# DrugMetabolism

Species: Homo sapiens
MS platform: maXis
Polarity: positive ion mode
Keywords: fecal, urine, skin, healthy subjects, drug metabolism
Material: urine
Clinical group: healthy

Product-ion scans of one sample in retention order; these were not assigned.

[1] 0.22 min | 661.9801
96.917 : 17
112.892 : 100
114.889 : 23
122.918 : 11
190.905 : 12
216.920 : 17
246.782 : 13
294.866 : 15
296.874 : 12
338.848 : 18
408.755 : 11
444.735 : 11
498.874 : 11
659.986 : 52

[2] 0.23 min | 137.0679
94.058 : 1
137.068 : 100

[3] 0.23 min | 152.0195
76.070 : 100
77.073 : 10
82.942 : 3
86.986 : 3
101.023 : 2
105.017 : 4
110.001 : 3
122.067 : 3
128.016 : 12
129.011 : 4
129.030 : 3
132.042 : 3
146.025 : 7
152.020 : 25

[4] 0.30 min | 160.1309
85.023 : 4
101.058 : 4
114.050 : 12
126.025 : 3
142.082 : 14
145.021 : 4
148.034 : 4
160.132 : 100

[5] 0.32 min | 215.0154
101.068 : 1
114.052 : 2
153.075 : 3
157.092 : 2
170.041 : 1
170.973 : 2
172.072 : 2
175.108 : 2
179.988 : 1
182.091 : 1
196.063 : 1
198.102 : 1
200.104 : 3
215.015 : 100

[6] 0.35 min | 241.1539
120.008 : 2
128.106 : 3
136.074 : 1
140.045 : 1
145.046 : 2
165.065 : 5
168.089 : 2
179.075 : 3
181.090 : 2
193.066 : 1
196.043 : 4
196.083 : 11
222.097 : 3
241.155 : 100

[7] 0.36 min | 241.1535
112.075 : 2
141.017 : 2
165.059 : 3
169.086 : 2
179.080 : 2
182.080 : 5
185.993 : 2
196.078 : 6
199.041 : 3
205.049 : 2
205.076 : 2
222.092 : 3
225.038 : 2
241.153 : 100

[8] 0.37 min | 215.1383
101.019 : 25
115.027 : 24
118.044 : 19
127.031 : 14
136.001 : 21
136.071 : 50
158.079 : 18
172.973 : 24
174.083 : 18
197.071 : 26
204.969 : 21
211.023 : 14
213.126 : 23
215.137 : 100

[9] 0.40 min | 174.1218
111.040 : 4
113.058 : 4
114.050 : 8
129.061 : 6
136.927 : 4
138.999 : 13
139.074 : 4
150.015 : 4
151.025 : 5
156.055 : 11
157.013 : 4
158.026 : 5
160.030 : 13
174.123 : 100

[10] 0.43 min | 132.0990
86.093 : 100
87.096 : 4
119.005 : 5
132.099 : 65

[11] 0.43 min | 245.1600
84.041 : 5
121.014 : 6
132.067 : 10
158.077 : 26
168.066 : 14
169.097 : 5
175.109 : 11
198.113 : 5
203.000 : 7
214.112 : 6
217.010 : 6
227.053 : 6
227.141 : 7
245.160 : 100

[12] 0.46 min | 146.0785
86.055 : 100
104.068 : 3
105.070 : 3
119.021 : 3
122.013 : 4
127.033 : 6
128.067 : 14
129.017 : 4
133.007 : 4
146.080 : 10

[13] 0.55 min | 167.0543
84.955 : 4
124.047 : 15
125.973 : 3
151.077 : 3
152.060 : 3
167.055 : 100

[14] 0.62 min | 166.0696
120.042 : 9
120.077 : 40
121.014 : 15
122.090 : 17
124.046 : 24
131.047 : 11
132.961 : 10
149.044 : 36
149.074 : 9
152.071 : 27
154.078 : 13
166.069 : 100

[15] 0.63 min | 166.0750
107.046 : 3
119.968 : 3
120.078 : 100
149.059 : 5

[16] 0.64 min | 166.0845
110.031 : 4
120.077 : 100
121.081 : 4
131.047 : 3
149.057 : 4
166.085 : 52

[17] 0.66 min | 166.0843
110.029 : 2
120.077 : 100
121.081 : 5
131.044 : 6
149.060 : 4
166.084 : 61

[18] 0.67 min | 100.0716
98.977 : 18
100.025 : 5
100.072 : 100

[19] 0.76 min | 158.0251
84.956 : 5
113.023 : 5
124.999 : 16
146.960 : 4
158.024 : 100

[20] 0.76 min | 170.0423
94.024 : 26
95.009 : 100
124.036 : 54
126.027 : 6
135.116 : 7
152.035 : 33
152.076 : 10
153.034 : 8
153.063 : 7
164.986 : 10
168.019 : 7
170.043 : 53

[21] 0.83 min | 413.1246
97.025 : 16
130.049 : 28
136.060 : 100
137.061 : 10
214.964 : 8
218.044 : 27
231.047 : 9
236.061 : 15
237.060 : 10
242.044 : 19
260.057 : 14
279.063 : 8
310.905 : 8
392.906 : 10

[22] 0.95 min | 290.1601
87.027 : 7
103.035 : 7
127.030 : 6
144.089 : 7
153.095 : 7
196.020 : 7
203.952 : 9
213.070 : 15
221.043 : 7
231.086 : 22
248.902 : 7
273.128 : 7
286.903 : 7
290.163 : 100

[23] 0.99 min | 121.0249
78.967 : 5
92.045 : 14
96.991 : 4
121.024 : 100

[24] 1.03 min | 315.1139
105.028 : 6
142.939 : 7
149.058 : 100
150.064 : 15
181.071 : 8
213.003 : 6
230.966 : 11
234.895 : 6
290.984 : 6

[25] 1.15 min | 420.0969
94.059 : 9
168.061 : 6
180.063 : 34
207.062 : 6
237.939 : 7
279.006 : 5
286.980 : 7
304.957 : 5
357.105 : 100
358.104 : 12
361.011 : 6
389.092 : 6
418.158 : 6
420.096 : 12

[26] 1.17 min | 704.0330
209.108 : 8
338.947 : 12
350.884 : 7
444.767 : 8
474.875 : 11
484.009 : 7
490.923 : 7
502.808 : 8
508.847 : 9
559.165 : 10
586.947 : 7
589.775 : 11
644.009 : 100
645.024 : 12

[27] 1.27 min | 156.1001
106.991 : 7
112.073 : 100
113.076 : 17
114.959 : 6
115.955 : 6
133.048 : 8
133.976 : 6
136.935 : 6
138.088 : 12
144.963 : 5
156.097 : 18

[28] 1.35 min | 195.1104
89.054 : 9
119.045 : 7
138.068 : 5
150.090 : 13
153.056 : 40
171.054 : 13
171.957 : 7
172.163 : 11
182.042 : 8
188.923 : 6
195.112 : 100

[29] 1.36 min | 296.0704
88.034 : 9
130.047 : 31
131.049 : 11
134.043 : 7
167.026 : 100
168.029 : 11
199.016 : 3
252.919 : 4
255.007 : 3
280.160 : 3

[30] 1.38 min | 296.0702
84.037 : 2
130.047 : 23
134.040 : 3
166.992 : 3
167.025 : 100
168.031 : 7
169.019 : 4
182.986 : 2
197.068 : 7
236.079 : 3
270.934 : 3
283.099 : 3
296.068 : 15

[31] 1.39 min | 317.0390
145.045 : 10
148.065 : 7
149.058 : 100
149.193 : 12
151.064 : 7
187.071 : 9
198.991 : 6
214.969 : 12
218.015 : 6
218.947 : 7
219.896 : 8
270.869 : 7
276.952 : 6
304.946 : 7

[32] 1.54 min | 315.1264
83.016 : 9
117.948 : 6
148.191 : 6
149.057 : 100
150.070 : 12
196.080 : 7
196.950 : 10
250.939 : 7
252.907 : 8
257.006 : 7
266.994 : 7
273.940 : 10
288.876 : 10
313.090 : 7

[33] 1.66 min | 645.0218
83.018 : 100
315.035 : 50
409.080 : 61
440.713 : 43
470.849 : 46
500.885 : 63
524.756 : 46
538.869 : 65
550.882 : 54
561.834 : 35
562.992 : 54
582.026 : 43
603.018 : 67
622.030 : 35

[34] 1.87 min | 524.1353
151.055 : 6
153.070 : 10
167.095 : 31
182.075 : 12
184.094 : 19
196.043 : 9
214.051 : 100
215.051 : 18
216.048 : 11
311.092 : 8
425.921 : 6
506.120 : 6
522.194 : 6
524.135 : 20

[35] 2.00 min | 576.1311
174.021 : 9
180.064 : 12
192.034 : 13
210.043 : 11
218.013 : 14
236.019 : 13
254.026 : 15
327.099 : 8
353.075 : 7
371.088 : 12
397.076 : 49
398.074 : 19
415.081 : 100
416.084 : 26

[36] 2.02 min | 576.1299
174.021 : 8
180.066 : 6
192.036 : 6
236.024 : 21
254.030 : 5
268.150 : 6
345.113 : 11
353.079 : 9
371.092 : 13
397.076 : 36
398.073 : 6
415.084 : 100
416.084 : 29
435.997 : 5

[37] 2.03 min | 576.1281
175.074 : 9
180.070 : 8
196.041 : 9
218.005 : 14
218.027 : 11
236.024 : 10
254.034 : 16
397.067 : 29
397.185 : 9
398.066 : 8
409.175 : 11
415.081 : 100
416.067 : 10
530.079 : 8

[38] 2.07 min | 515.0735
123.043 : 8
135.056 : 7
268.107 : 10
282.121 : 29
283.128 : 39
284.132 : 7
337.103 : 9
338.114 : 9
363.081 : 14
394.050 : 12
435.116 : 100
436.121 : 35
437.114 : 11
515.080 : 9

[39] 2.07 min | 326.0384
121.089 : 9
188.014 : 8
202.046 : 8
224.182 : 8
233.036 : 17
246.052 : 9
251.998 : 8
252.905 : 9
265.177 : 8
267.039 : 8
279.029 : 9
279.993 : 10
308.025 : 27
326.041 : 100

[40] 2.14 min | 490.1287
143.972 : 7
183.105 : 6
255.111 : 5
258.186 : 12
314.096 : 54
315.100 : 28
316.138 : 5
325.106 : 6
331.126 : 6
368.918 : 5
389.445 : 6
413.037 : 7
443.207 : 5
490.129 : 100

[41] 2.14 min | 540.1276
136.079 : 6
167.091 : 8
168.100 : 10
180.047 : 5
198.059 : 17
230.052 : 10
300.135 : 7
364.097 : 22
365.097 : 7
397.074 : 5
409.050 : 5
420.203 : 7
522.076 : 5
540.129 : 100

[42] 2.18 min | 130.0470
83.055 : 10
84.039 : 43
106.959 : 3
130.047 : 100

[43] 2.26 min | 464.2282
217.108 : 4
231.136 : 4
274.185 : 4
288.193 : 45
288.228 : 6
289.197 : 11
298.120 : 16
299.127 : 4
300.120 : 7
313.145 : 14
313.176 : 4
344.109 : 5
365.058 : 4
464.228 : 100

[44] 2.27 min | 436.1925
113.020 : 3
199.116 : 6
201.125 : 11
202.127 : 3
213.055 : 3
223.121 : 4
227.151 : 4
232.982 : 11
258.176 : 6
260.164 : 13
261.170 : 5
377.121 : 3
434.217 : 23
436.196 : 100

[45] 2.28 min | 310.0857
88.035 : 3
130.047 : 21
181.041 : 100
182.045 : 11
183.036 : 4
280.999 : 2
310.085 : 20

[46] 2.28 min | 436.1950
123.073 : 3
133.058 : 3
151.037 : 2
159.029 : 3
196.938 : 3
199.106 : 3
201.131 : 4
225.063 : 3
232.984 : 10
258.176 : 8
260.162 : 17
358.115 : 3
434.220 : 12
436.197 : 100

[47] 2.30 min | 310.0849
84.039 : 4
88.034 : 3
130.047 : 23
130.119 : 3
131.050 : 3
133.036 : 3
181.041 : 100
181.876 : 3
182.046 : 17
199.024 : 4
206.986 : 3
282.008 : 3
302.166 : 3
310.087 : 26

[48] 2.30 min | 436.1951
130.079 : 5
133.063 : 6
164.923 : 6
199.090 : 6
201.125 : 14
214.120 : 4
223.150 : 5
243.160 : 5
246.953 : 5
260.161 : 16
282.085 : 5
393.060 : 5
434.217 : 27
436.197 : 100

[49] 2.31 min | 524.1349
150.086 : 8
151.093 : 4
165.060 : 7
182.063 : 9
284.143 : 16
298.122 : 6
313.148 : 6
346.124 : 74
347.129 : 14
348.100 : 51
349.108 : 17
350.097 : 5
522.154 : 91
524.136 : 100

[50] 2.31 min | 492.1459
135.052 : 5
150.089 : 7
182.063 : 9
283.125 : 6
314.102 : 9
316.112 : 40
317.111 : 9
337.105 : 23
338.116 : 7
340.118 : 6
387.127 : 5
432.964 : 7
490.130 : 5
492.143 : 100

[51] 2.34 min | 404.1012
132.043 : 2
157.045 : 2
163.070 : 2
184.039 : 2
214.053 : 2
224.022 : 2
228.067 : 42
229.070 : 8
230.209 : 2
237.058 : 2
297.049 : 2
308.054 : 2
315.201 : 2
404.100 : 100

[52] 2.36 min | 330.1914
123.077 : 4
135.051 : 5
136.072 : 10
149.057 : 20
151.073 : 15
151.097 : 32
154.082 : 19
168.100 : 9
169.086 : 6
180.046 : 6
198.057 : 42
253.105 : 6
254.120 : 5
330.190 : 100

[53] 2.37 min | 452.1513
152.087 : 14
182.064 : 4
237.051 : 3
266.918 : 3
271.153 : 3
272.149 : 4
285.143 : 35
286.144 : 12
300.166 : 80
301.162 : 9
331.131 : 17
332.133 : 7
334.977 : 3
452.150 : 100

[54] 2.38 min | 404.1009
138.997 : 2
157.045 : 4
177.112 : 3
180.057 : 2
182.064 : 2
196.040 : 2
203.091 : 3
228.067 : 59
229.025 : 2
229.071 : 4
229.093 : 2
230.064 : 6
385.216 : 2
404.102 : 100

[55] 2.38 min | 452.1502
149.083 : 6
152.090 : 9
165.093 : 5
270.122 : 6
271.164 : 11
285.136 : 16
299.164 : 11
300.165 : 57
301.173 : 10
331.140 : 13
342.251 : 6
360.957 : 6
419.473 : 8
452.151 : 100

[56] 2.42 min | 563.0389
195.044 : 2
293.014 : 100
294.015 : 12
295.011 : 15
311.023 : 5

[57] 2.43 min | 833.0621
209.080 : 5
293.014 : 100
294.015 : 7
295.014 : 14
311.002 : 6
316.005 : 5
365.144 : 6
394.127 : 6
469.102 : 5
519.023 : 5
563.036 : 18
564.040 : 9
657.026 : 6
736.260 : 5

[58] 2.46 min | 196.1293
81.027 : 4
98.974 : 6
121.027 : 5
133.073 : 3
139.071 : 7
148.065 : 6
154.970 : 7
163.052 : 4
174.968 : 4
178.021 : 4
179.030 : 8
181.005 : 9
182.008 : 4
196.129 : 100

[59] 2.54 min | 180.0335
107.071 : 5
122.054 : 10
137.010 : 6
137.090 : 3
139.058 : 19
150.054 : 36
152.073 : 6
161.102 : 3
163.062 : 17
165.011 : 31
168.024 : 5
168.062 : 22
169.065 : 3
180.033 : 100

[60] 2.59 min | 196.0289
107.091 : 4
125.960 : 4
136.041 : 4
163.049 : 24
164.050 : 4
168.070 : 4
170.984 : 4
172.949 : 5
174.968 : 4
177.052 : 4
177.990 : 5
179.012 : 6
183.100 : 4
196.032 : 100

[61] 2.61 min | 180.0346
122.055 : 5
135.041 : 6
165.007 : 15
167.093 : 8
180.033 : 100

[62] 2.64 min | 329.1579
103.032 : 52
123.113 : 88
136.116 : 54
141.125 : 50
151.111 : 100
183.062 : 50
212.117 : 62
242.059 : 58
247.144 : 70
253.151 : 54
269.138 : 52
270.151 : 66
283.037 : 58
294.080 : 64

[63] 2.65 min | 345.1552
149.063 : 10
149.096 : 9
163.073 : 21
163.116 : 9
198.050 : 14
231.128 : 10
243.137 : 11
248.058 : 8
253.092 : 10
285.117 : 9
296.102 : 18
298.121 : 8
311.127 : 18
345.152 : 100

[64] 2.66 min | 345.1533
105.027 : 47
123.066 : 32
163.073 : 76
196.043 : 34
205.037 : 32
215.228 : 32
241.136 : 30
287.060 : 35
295.075 : 35
296.111 : 51
297.055 : 48
297.100 : 33
329.089 : 49
345.151 : 100

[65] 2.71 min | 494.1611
85.025 : 5
152.082 : 6
166.098 : 6
271.158 : 5
285.144 : 22
286.146 : 19
299.155 : 9
300.165 : 71
301.167 : 12
311.110 : 6
331.134 : 6
430.526 : 5
492.172 : 6
494.161 : 100

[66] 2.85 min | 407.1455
107.046 : 5
135.117 : 5
141.014 : 6
213.151 : 10
229.097 : 6
231.111 : 100
231.162 : 8
232.115 : 11
237.067 : 6
247.174 : 6
343.157 : 5
361.185 : 5
362.843 : 5
405.162 : 7

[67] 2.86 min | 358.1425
121.024 : 22
152.088 : 54
152.116 : 22
163.070 : 51
283.127 : 28
284.140 : 21
285.141 : 100
286.144 : 22
295.073 : 23
300.092 : 21
300.164 : 82
302.103 : 21
302.144 : 28
342.067 : 38

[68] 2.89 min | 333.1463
120.077 : 9
149.059 : 18
150.089 : 19
151.095 : 16
152.087 : 22
153.091 : 6
168.101 : 8
182.063 : 39
183.064 : 6
300.162 : 12
331.088 : 4
331.132 : 37
331.228 : 4
333.145 : 100

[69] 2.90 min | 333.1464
120.079 : 4
149.057 : 19
150.088 : 16
152.089 : 7
182.061 : 20
184.056 : 3
285.147 : 3
291.119 : 3
299.159 : 3
300.167 : 4
316.112 : 4
331.130 : 34
331.227 : 6
333.148 : 100

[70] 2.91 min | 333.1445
149.056 : 22
150.092 : 9
152.087 : 6
168.100 : 7
182.062 : 21
283.129 : 6
295.210 : 4
300.171 : 7
313.220 : 6
316.112 : 4
317.112 : 6
331.130 : 100
331.222 : 5
333.147 : 52

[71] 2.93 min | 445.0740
136.073 : 6
151.098 : 21
152.088 : 8
182.063 : 100
183.068 : 17
184.058 : 12
253.172 : 6
269.156 : 4
285.145 : 16
300.168 : 11
331.130 : 5
365.115 : 34
366.125 : 6
367.114 : 5

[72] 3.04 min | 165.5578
84.954 : 49
98.045 : 32
100.058 : 42
104.032 : 22
107.047 : 27
125.055 : 100
137.013 : 26
138.069 : 30
143.992 : 22
146.028 : 28
146.065 : 27
147.077 : 30
148.074 : 67
155.059 : 48

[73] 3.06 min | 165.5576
84.953 : 100
103.024 : 67
113.008 : 83
121.096 : 70
125.052 : 60
125.982 : 87
151.039 : 77
156.050 : 70

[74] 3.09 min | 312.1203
85.023 : 15
144.100 : 4
149.059 : 17
149.108 : 3
150.097 : 4
151.980 : 3
209.115 : 4
251.132 : 5
253.161 : 5
277.151 : 6
287.039 : 3
294.074 : 3
310.201 : 40
312.120 : 100

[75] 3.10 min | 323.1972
75.097 : 7
213.129 : 3
215.138 : 3
227.141 : 11
229.196 : 3
250.053 : 3
268.074 : 4
282.945 : 3
287.218 : 3
288.227 : 3
293.116 : 3
303.852 : 3
315.115 : 3
323.197 : 100

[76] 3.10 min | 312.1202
85.024 : 38
111.042 : 4
121.097 : 4
123.113 : 4
131.084 : 3
144.100 : 6
149.094 : 6
151.112 : 3
251.127 : 13
253.145 : 3
310.200 : 100
312.121 : 29

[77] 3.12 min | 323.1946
95.042 : 10
103.062 : 5
151.121 : 4
190.090 : 5
191.027 : 6
214.126 : 8
221.168 : 4
227.144 : 9
234.141 : 6
269.882 : 4
282.148 : 5
283.027 : 4
321.175 : 5
323.196 : 100

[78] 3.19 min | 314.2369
97.022 : 5
149.058 : 100
184.044 : 5
194.985 : 6
251.142 : 5
254.921 : 6
255.158 : 11
276.203 : 5
281.109 : 6
292.133 : 6
297.148 : 6
298.072 : 5
312.218 : 36
314.235 : 54

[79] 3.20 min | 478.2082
138.090 : 6
212.023 : 5
212.063 : 5
251.194 : 5
268.198 : 5
300.155 : 7
301.182 : 8
302.174 : 100
303.177 : 23
304.187 : 16
305.190 : 7
457.004 : 5
457.693 : 5
478.204 : 9

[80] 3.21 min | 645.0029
124.080 : 40
271.207 : 33
305.251 : 35
373.125 : 35
375.075 : 33
379.310 : 38
381.980 : 36
412.291 : 100
415.319 : 57
416.342 : 36
430.281 : 37
433.334 : 83
448.306 : 43
523.864 : 43

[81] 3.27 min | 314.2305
85.025 : 24
86.021 : 9
137.076 : 9
149.059 : 100
153.123 : 11
159.019 : 14
181.087 : 9
189.008 : 9
209.135 : 8
248.890 : 10
253.136 : 14
253.732 : 9
281.128 : 9
312.217 : 46

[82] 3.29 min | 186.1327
75.020 : 9
126.088 : 7
127.090 : 73
139.957 : 6
143.084 : 7
145.099 : 18
145.926 : 6
155.088 : 12
162.996 : 5
163.113 : 100
164.116 : 9
168.145 : 7
181.124 : 26
186.129 : 30

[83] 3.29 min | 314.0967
85.024 : 7
123.112 : 5
149.056 : 54
201.172 : 4
252.988 : 4
253.150 : 5
253.977 : 4
272.135 : 5
280.107 : 6
281.107 : 5
295.168 : 5
310.043 : 4
312.216 : 22
314.094 : 100

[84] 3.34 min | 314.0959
85.023 : 17
135.105 : 4
149.056 : 24
153.121 : 7
157.047 : 5
159.018 : 5
182.088 : 5
192.913 : 4
194.993 : 5
213.005 : 7
255.162 : 19
256.163 : 10
267.102 : 5
314.095 : 100

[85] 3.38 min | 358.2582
131.029 : 6
138.133 : 9
155.140 : 31
156.145 : 7
163.076 : 6
196.962 : 7
244.115 : 8
297.173 : 6
299.168 : 6
299.199 : 6
300.171 : 6
323.955 : 11
356.266 : 7
358.262 : 100

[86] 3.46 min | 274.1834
97.095 : 11
135.114 : 28
137.130 : 100
147.112 : 12
161.128 : 38
162.133 : 14
179.142 : 88
180.145 : 15
197.152 : 29
257.158 : 89
258.160 : 14
261.127 : 16
262.109 : 13
274.182 : 25

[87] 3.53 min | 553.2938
90.033 : 8
144.097 : 14
148.098 : 7
153.051 : 6
209.155 : 6
235.101 : 9
328.653 : 6
346.981 : 6
406.933 : 6
416.924 : 6
440.449 : 6
444.996 : 6
448.480 : 9
553.293 : 100

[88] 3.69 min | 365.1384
101.052 : 9
166.067 : 6
179.093 : 8
180.982 : 7
234.095 : 9
261.076 : 8
261.990 : 6
264.021 : 9
279.128 : 9
341.052 : 9
355.078 : 6
365.133 : 100

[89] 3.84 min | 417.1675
234.941 : 7
241.043 : 10
261.966 : 7
308.934 : 6
312.952 : 8
321.966 : 6
329.132 : 9
348.897 : 8
355.012 : 14
377.047 : 11
381.196 : 11
387.047 : 8
415.234 : 13
417.164 : 100

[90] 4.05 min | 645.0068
259.165 : 21
353.984 : 26
398.823 : 19
421.881 : 24
437.208 : 23
449.961 : 18
490.719 : 28
512.069 : 25
517.957 : 21
523.779 : 30
546.727 : 24
556.217 : 25
561.948 : 20
645.009 : 100

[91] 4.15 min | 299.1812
133.061 : 3
163.002 : 4
213.003 : 5
221.193 : 3
225.909 : 3
232.929 : 4
252.941 : 5
274.992 : 4
297.157 : 6
299.185 : 100
